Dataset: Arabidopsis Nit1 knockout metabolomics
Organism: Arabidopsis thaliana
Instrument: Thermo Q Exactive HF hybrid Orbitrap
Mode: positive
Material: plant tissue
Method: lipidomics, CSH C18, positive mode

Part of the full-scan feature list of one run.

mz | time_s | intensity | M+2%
814.6011 | 222 | 3.7e5 | -
834.5510 | 222 | 3.5e5 | -
758.4986 | 223 | 2.2e6 | 12
787.5001 | 223 | 1.6e6 | 47
786.5046 | 223 | 1.3e6 | -
435.3473 | 223 | 9.8e5 | -
763.4541 | 223 | 9.6e5 | -
793.4874 | 223 | 7.3e5 | -
324.2173 | 223 | 4.4e6 | -
702.2147 | 223 | 2.7e6 | 54
414.2701 | 223 | 5.5e5 | -
302.1448 | 223 | 4.5e5 | -
940.6006 | 224 | 3.9e6 | 19
885.4781 | 224 | 9.5e5 | -
474.4311 | 224 | 8.4e5 | -
130.0653 | 224 | 6.7e5 | -
505.4008 | 224 | 4.0e5 | -
599.4682 | 224 | 3.6e5 | -
886.5722 | 224 | 3.6e5 | -
863.4962 | 224 | 2.8e6 | 17
937.5331 | 224 | 3.5e5 | -
730.5029 | 225 | 1.6e6 | 15
403.3001 | 225 | 1.2e6 | -
583.4373 | 225 | 3.5e5 | -
857.5187 | 225 | 3.3e6 | -
214.0803 | 225 | 1.2e6 | -
533.4143 | 225 | 6.2e5 | -
242.1209 | 225 | 5.8e5 | -
459.3626 | 225 | 5.1e5 | -
137.8536 | 225 | 4.7e5 | -
772.5500 | 226 | 3.3e6 | -
879.5011 | 226 | 2.5e6 | 15
726.5081 | 226 | 2.0e6 | 12
404.3738 | 226 | 1.4e6 | -
613.4268 | 226 | 1.4e6 | -
567.4209 | 226 | 1.3e6 | -
684.4304 | 226 | 1.2e6 | -
387.3473 | 226 | 1.1e6 | -
776.5809 | 226 | 9.2e5 | 8
646.4447 | 226 | 6.9e5 | -
389.1349 | 226 | 6.4e5 | -
901.4821 | 226 | 3.7e5 | -
285.2217 | 226 | 3.5e5 | -
307.2423 | 226 | 3.5e5 | -
409.3294 | 226 | 2.0e6 | -
808.5501 | 226 | 1.4e6 | -
722.5131 | 226 | 1.1e6 | -
714.5081 | 226 | 6.8e5 | -
832.6078 | 226 | 6.5e5 | -
784.5142 | 226 | 6.2e5 | -
404.7784 | 226 | 5.1e5 | -
595.4735 | 226 | 3.8e5 | -
337.2741 | 226 | 3.2e6 | -
306.2795 | 226 | 2.2e6 | -
785.5837 | 226 | 1.1e6 | 20
408.7734 | 226 | 5.7e5 | -
757.5507 | 227 | 1.0e6 | -
431.3523 | 227 | 5.6e5 | -
383.3677 | 227 | 3.0e6 | -
580.4581 | 227 | 2.9e6 | 10
559.4367 | 227 | 2.3e6 | -
766.5480 | 227 | 1.9e6 | -
776.5234 | 227 | 1.6e6 | 28
796.5504 | 227 | 1.4e6 | -
759.4449 | 227 | 1.2e6 | -
734.4985 | 227 | 1.1e6 | -
784.4847 | 227 | 9.3e5 | -
820.5219 | 227 | 6.7e5 | -
816.5386 | 227 | 6.3e5 | -
1147.8379 | 227 | 6.1e5 | -
209.0811 | 227 | 5.3e5 | -
191.0706 | 227 | 4.6e5 | -
185.8645 | 227 | 3.9e5 | -
653.3997 | 227 | 3.8e5 | -
345.2581 | 227 | 3.6e5 | -
957.5575 | 228 | 1.0e6 | -
545.4573 | 228 | 9.6e5 | -
506.4213 | 228 | 7.1e5 | -
724.4909 | 228 | 6.7e5 | -
952.5999 | 228 | 5.9e5 | -
739.4561 | 228 | 5.7e5 | -
159.0112 | 228 | 4.6e5 | -
312.3265 | 228 | 4.2e5 | -
559.4721 | 228 | 4.1e5 | -
717.4711 | 228 | 3.8e5 | -
782.4980 | 229 | 1.1e6 | -
632.3956 | 229 | 8.8e5 | -
765.4693 | 229 | 4.2e5 | -
615.3692 | 229 | 4.0e5 | -
464.3740 | 229 | 3.0e6 | 4
441.2979 | 229 | 2.0e6 | -
760.5131 | 229 | 1.1e6 | -
571.4726 | 229 | 9.6e5 | -
214.0803 | 229 | 8.9e5 | -
722.4771 | 229 | 6.3e5 | -
300.1449 | 229 | 1.0e6 | -
141.0006 | 230 | 3.5e6 | -
188.1274 | 230 | 9.8e5 | -
187.0618 | 230 | 8.2e5 | -
884.5565 | 230 | 7.7e5 | -
188.1328 | 230 | 6.7e5 | -
219.0478 | 230 | 6.4e5 | -
214.1056 | 230 | 5.9e5 | -
160.0230 | 230 | 5.5e5 | -
188.3781 | 230 | 4.6e5 | -
956.6307 | 230 | 1.5e6 | -
232.1457 | 230 | 6.1e5 | -
804.5394 | 230 | 4.2e5 | -
233.3847 | 230 | 4.2e5 | -
816.5766 | 230 | 4.0e5 | -
840.5360 | 231 | 4.4e5 | -
232.1529 | 231 | 3.6e5 | -
818.5539 | 231 | 2.6e6 | -
730.5012 | 232 | 3.9e6 | -
602.4764 | 232 | 3.5e6 | -
834.6129 | 232 | 2.2e6 | -
215.1795 | 232 | 1.6e6 | -
461.3260 | 232 | 1.4e6 | -
129.0698 | 232 | 8.1e5 | -
261.2212 | 232 | 7.6e5 | -
305.2112 | 232 | 3.3e6 | -
333.2425 | 232 | 3.3e6 | -
765.4279 | 232 | 2.6e6 | -
475.3423 | 232 | 2.3e6 | -
765.1463 | 232 | 1.9e6 | -
191.8817 | 232 | 7.0e5 | -
304.2138 | 232 | 2.5e6 | -
233.1901 | 233 | 3.9e6 | -
146.3637 | 233 | 3.8e6 | -
469.2799 | 233 | 2.6e6 | -
309.2425 | 233 | 2.4e6 | -
146.6109 | 233 | 1.8e6 | -
128.0620 | 233 | 1.6e6 | -
131.0855 | 233 | 7.9e5 | -
145.1013 | 233 | 6.0e5 | -
337.2743 | 233 | 3.4e6 | -
597.4877 | 233 | 2.7e6 | -
353.2689 | 233 | 2.3e6 | -
515.3735 | 233 | 2.2e6 | -
146.6143 | 233 | 1.8e6 | -
184.0735 | 235 | 2.5e6 | -
124.9999 | 235 | 6.4e5 | -
238.9079 | 236 | 2.9e6 | -
775.5374 | 236 | 2.4e6 | -
215.0883 | 236 | 9.7e5 | -
153.3679 | 237 | 1.1e6 | -
710.4765 | 237 | 3.1e6 | -
757.5267 | 237 | 1.3e6 | -
776.5397 | 237 | 9.8e5 | -
411.7861 | 238 | 2.8e6 | -
982.6457 | 238 | 2.5e6 | -
219.0477 | 238 | 8.0e5 | -
208.6313 | 238 | 1.7e6 | -
870.5404 | 238 | 1.3e6 | -
208.6374 | 238 | 1.1e6 | -
591.4989 | 238 | 1.0e6 | -
419.2949 | 238 | 1.0e6 | -
208.8821 | 238 | 9.3e5 | -
462.3944 | 238 | 2.2e6 | -
752.5315 | 238 | 1.8e6 | -
445.3681 | 238 | 1.4e6 | -
630.5107 | 238 | 8.7e5 | -
415.2249 | 239 | 1.6e6 | -
602.4789 | 239 | 5.4e5 | -
465.2617 | 239 | 1.3e6 | -
427.3580 | 239 | 5.2e5 | -
397.3833 | 240 | 3.9e6 | -
142.8654 | 240 | 3.8e6 | -
190.1303 | 240 | 3.7e6 | -
594.4737 | 240 | 3.6e6 | -
190.3755 | 240 | 2.4e6 | -
142.8690 | 240 | 2.4e6 | -
143.1162 | 240 | 1.6e6 | -
190.3810 | 240 | 1.5e6 | -
185.8682 | 240 | 1.2e6 | -
725.4763 | 240 | 1.2e6 | -
143.1198 | 240 | 9.6e5 | -
185.8734 | 240 | 8.8e5 | -
447.2513 | 240 | 7.3e5 | -
489.2624 | 240 | 6.9e5 | -
571.2264 | 240 | 6.0e5 | -
735.5383 | 240 | 5.9e5 | -
507.2728 | 240 | 5.8e5 | -
186.1194 | 240 | 5.4e5 | -
760.1338 | 240 | 5.0e5 | -
186.1238 | 240 | 3.6e5 | -
279.1685 | 240 | 3.5e5 | -
787.5238 | 240 | 1.8e6 | -
830.5930 | 240 | 1.6e6 | -
311.2584 | 240 | 1.4e6 | -
433.3319 | 240 | 1.1e6 | -
160.0229 | 240 | 6.9e5 | -
774.5648 | 240 | 6.7e5 | -
760.9046 | 240 | 4.2e5 | -
848.5806 | 240 | 3.4e6 | -
424.7937 | 240 | 2.0e6 | -
214.1014 | 240 | 1.0e6 | -
956.5434 | 240 | 5.4e5 | -
366.3735 | 241 | 3.3e6 | -
901.5495 | 241 | 5.3e5 | -
212.6329 | 241 | 4.6e5 | -
143.3725 | 241 | 3.6e5 | -
143.3686 | 241 | 3.6e5 | -
750.5075 | 242 | 2.4e6 | -
184.1196 | 242 | 2.1e6 | -
184.1249 | 242 | 1.4e6 | -
413.3782 | 242 | 1.0e6 | -
772.5491 | 242 | 1.0e6 | -
429.3733 | 242 | 1.0e6 | -
844.5712 | 242 | 9.8e5 | -
184.3705 | 242 | 9.2e5 | -
1079.5975 | 242 | 8.0e5 | -
955.5450 | 242 | 5.9e5 | -
184.3755 | 242 | 5.6e5 | -
788.5876 | 242 | 5.4e5 | -
583.4150 | 242 | 4.5e5 | -
234.8834 | 242 | 4.2e5 | -
924.5206 | 242 | 3.8e5 | -
392.7783 | 242 | 1.3e6 | -
131.1625 | 242 | 1.1e6 | -
942.6150 | 242 | 1.1e6 | -
200.0740 | 242 | 7.5e5 | -
338.3421 | 242 | 5.3e5 | -
214.1462 | 242 | 4.0e5 | -
765.4712 | 243 | 3.5e6 | 11
599.5042 | 243 | 2.9e6 | 9
907.5228 | 243 | 1.6e6 | -
806.5409 | 243 | 5.8e5 | -
786.5057 | 243 | 5.0e5 | -
807.5446 | 243 | 5.0e5 | -
860.5574 | 243 | 4.2e6 | 17
876.5610 | 243 | 3.1e6 | -
859.5345 | 243 | 1.2e6 | -
758.4731 | 243 | 8.5e5 | -
855.5003 | 243 | 8.5e5 | -
802.5965 | 243 | 7.7e5 | -
182.1275 | 243 | 5.1e5 | -
947.5696 | 243 | 3.8e5 | -
786.5595 | 243 | 3.6e5 | -
182.1325 | 243 | 3.6e5 | -
818.5305 | 243 | 1.4e6 | -
540.2347 | 243 | 1.2e6 | -
300.1449 | 243 | 8.2e5 | -
187.0618 | 243 | 7.1e5 | -
281.1652 | 243 | 5.5e5 | -
390.7629 | 243 | 4.8e5 | -
437.4107 | 243 | 4.3e5 | -
780.5172 | 243 | 4.0e5 | -
563.4674 | 243 | 3.6e5 | -
904.6005 | 244 | 4.1e6 | 16
806.5806 | 244 | 1.2e6 | -
410.7785 | 244 | 9.6e5 | -
599.4682 | 244 | 9.0e5 | -
787.4506 | 244 | 3.6e5 | -
820.5496 | 244 | 2.4e6 | -
160.0759 | 244 | 5.8e5 | -
233.1125 | 244 | 4.1e5 | -
259.1477 | 244 | 3.9e5 | -
783.5028 | 245 | 4.3e6 | 14
943.5560 | 245 | 1.2e6 | -
622.4451 | 245 | 1.0e6 | -
478.3899 | 245 | 5.0e5 | -
959.5715 | 245 | 2.6e6 | 16
236.1679 | 245 | 1.5e6 | -
744.5080 | 245 | 7.5e5 | -
881.5163 | 245 | 6.2e5 | 32
786.5310 | 245 | 5.6e5 | -
350.2547 | 245 | 5.2e5 | -
925.5302 | 245 | 3.8e5 | -
768.5640 | 246 | 1.5e6 | 13
780.4814 | 246 | 1.4e6 | -
722.5348 | 246 | 1.3e6 | 13
748.5495 | 246 | 1.2e6 | 12
561.4524 | 246 | 1.0e6 | -
726.5079 | 246 | 9.7e5 | -
832.5709 | 246 | 9.1e5 | -
858.5874 | 246 | 8.8e5 | -
597.4887 | 246 | 5.9e5 | -
187.0578 | 246 | 4.4e5 | -
800.5799 | 246 | 4.2e5 | -
247.1668 | 246 | 3.9e5 | -
129.1024 | 246 | 3.7e5 | -
232.1198 | 246 | 1.1e6 | -
214.1019 | 246 | 1.1e6 | -
214.1056 | 246 | 4.5e5 | -
698.4752 | 246 | 4.3e5 | -
761.4613 | 246 | 3.7e5 | -
301.1412 | 246 | 1.8e6 | -
258.0979 | 246 | 4.2e5 | -
324.2173 | 247 | 3.6e6 | 2
403.7706 | 247 | 1.9e6 | -
806.5334 | 247 | 1.7e6 | 17
436.3426 | 247 | 1.3e6 | -
156.1133 | 247 | 8.0e5 | -
413.2667 | 247 | 5.4e5 | -
717.4473 | 247 | 5.0e5 | -
798.5655 | 247 | 4.5e5 | -
242.1209 | 247 | 4.5e5 | -
188.0551 | 247 | 4.4e5 | -
228.1052 | 247 | 4.4e5 | -
776.5210 | 247 | 3.8e6 | -
750.5059 | 247 | 1.8e6 | -
795.5034 | 247 | 1.5e6 | 19
214.0804 | 247 | 9.9e5 | -
376.3427 | 247 | 4.1e5 | -
792.5607 | 248 | 2.4e6 | -
724.4922 | 248 | 1.5e6 | -
713.4953 | 248 | 1.3e6 | -
366.2644 | 248 | 8.5e5 | -
408.7734 | 248 | 8.3e5 | -
816.5412 | 248 | 6.1e5 | -
615.3693 | 248 | 3.9e5 | -
776.2332 | 248 | 1.8e6 | 63
968.6321 | 248 | 8.7e5 | -
893.5901 | 248 | 8.1e5 | -
182.1275 | 248 | 7.6e5 | -
802.5948 | 248 | 5.5e5 | -
182.1327 | 248 | 5.2e5 | -
783.4566 | 248 | 3.8e5 | -
182.3784 | 248 | 3.6e5 | -
217.0889 | 249 | 8.3e5 | -
236.0742 | 249 | 8.2e5 | -
727.4914 | 249 | 7.9e5 | -
184.0736 | 249 | 4.0e5 | -
190.6287 | 249 | 3.3e6 | -
190.6342 | 249 | 2.1e6 | -
904.5994 | 249 | 1.7e6 | -
832.6081 | 249 | 1.5e6 | -
415.2248 | 249 | 1.4e6 | -
190.8795 | 249 | 1.3e6 | -
143.6202 | 249 | 1.0e6 | -
590.4858 | 249 | 9.9e5 | -
188.8821 | 249 | 8.5e5 | -
143.6237 | 249 | 6.8e5 | -
188.8875 | 249 | 5.3e5 | -
186.3773 | 249 | 4.4e5 | -
143.3693 | 250 | 2.3e6 | -
188.6314 | 250 | 1.9e6 | -
143.3730 | 250 | 1.5e6 | -
188.6368 | 250 | 1.3e6 | -
313.2740 | 250 | 1.2e6 | -
190.8849 | 250 | 8.6e5 | -
186.3723 | 250 | 6.9e5 | -
171.1493 | 250 | 5.3e5 | -
551.4254 | 250 | 4.7e5 | -
670.4692 | 250 | 3.8e6 | -
686.4753 | 250 | 2.0e6 | -
194.1542 | 250 | 1.6e6 | -
467.2774 | 250 | 7.0e5 | -
216.0951 | 251 | 8.0e5 | -
159.0305 | 251 | 7.1e5 | -
435.3605 | 251 | 6.0e5 | -
359.3162 | 251 | 5.2e5 | -
191.8896 | 251 | 3.6e6 | -
788.5451 | 251 | 3.4e6 | -
599.5047 | 251 | 2.6e6 | -
772.5481 | 251 | 2.5e6 | -
787.4765 | 251 | 1.8e6 | -
836.6262 | 251 | 1.5e6 | -
146.8641 | 251 | 1.4e6 | -
731.5107 | 251 | 1.3e6 | -
810.5405 | 251 | 1.3e6 | -
146.8676 | 251 | 9.8e5 | -
192.1400 | 251 | 7.6e5 | -
235.2061 | 251 | 7.0e5 | -
147.1148 | 251 | 5.6e5 | -
538.3680 | 251 | 3.8e5 | -
337.2740 | 252 | 3.4e6 | -
307.2272 | 252 | 2.5e6 | -
308.2952 | 252 | 1.1e6 | -
447.3474 | 252 | 7.8e5 | -
159.0112 | 252 | 7.3e5 | -
279.1504 | 252 | 4.3e5 | -
192.8725 | 252 | 3.6e5 | -
909.5360 | 253 | 1.3e6 | -
195.6364 | 254 | 3.6e6 | -
184.0736 | 254 | 2.8e6 | -
786.5832 | 254 | 1.9e6 | -
768.9930 | 254 | 1.3e6 | -
124.9999 | 254 | 1.2e6 | -
257.2113 | 254 | 3.2e6 | -
439.3787 | 254 | 2.8e6 | -
195.6422 | 254 | 2.3e6 | -
774.5956 | 254 | 1.9e6 | -
792.3847 | 254 | 1.7e6 | -
195.8878 | 254 | 7.5e5 | -
787.6010 | 254 | 7.0e5 | -
195.8922 | 254 | 6.3e5 | -
457.3903 | 255 | 6.7e5 | -
239.1539 | 255 | 1.1e6 | -
616.5007 | 256 | 4.4e6 | -
686.4770 | 256 | 4.3e6 | -
451.3578 | 256 | 2.2e6 | -
429.3732 | 256 | 1.9e6 | -
503.3735 | 257 | 2.0e6 | -
497.3111 | 257 | 1.9e6 | -
261.2215 | 257 | 1.6e6 | -
489.3575 | 257 | 1.5e6 | -
337.2743 | 257 | 3.6e6 | -
153.3677 | 257 | 3.5e6 | -
